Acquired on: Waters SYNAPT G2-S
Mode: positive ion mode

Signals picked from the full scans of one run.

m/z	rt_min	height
136.047	9.39	5.9e2
310.830	9.39	4.5e2
251.122	9.39	4.3e2
271.189	9.39	4.2e2
221.160	9.39	3.9e2
153.065	9.39	3.7e2
664.509	9.39	3.4e2
325.231	9.39	3.4e2
456.828	9.39	2.9e2
182.055	9.39	2.7e2
291.153	9.39	2.3e2
263.160	9.39	2.0e2
257.133	9.47	1.5e3
327.225	9.47	1.3e3
421.227	9.47	9.8e2
443.331	9.47	8.8e2
293.169	9.47	7.0e2
501.369	9.47	6.0e2
393.293	9.47	5.6e2
319.257	9.47	5.6e2
226.156	9.47	4.9e2
329.191	9.47	3.3e2
141.065	9.47	3.2e2
221.074	9.47	2.8e2
280.095	9.47	2.4e2
371.251	9.53	8.5e2
239.086	9.53	7.0e2
236.164	9.53	6.8e2
420.879	9.53	6.5e2
339.247	9.53	5.9e2
273.092	9.53	5.3e2
193.130	9.53	5.2e2
427.202	9.53	4.2e2
343.168	9.53	4.2e2
354.890	9.53	3.5e2
270.973	9.53	3.4e2
273.126	9.53	3.2e2
365.101	9.53	2.8e2
436.854	9.53	2.8e2
190.095	9.53	2.7e2
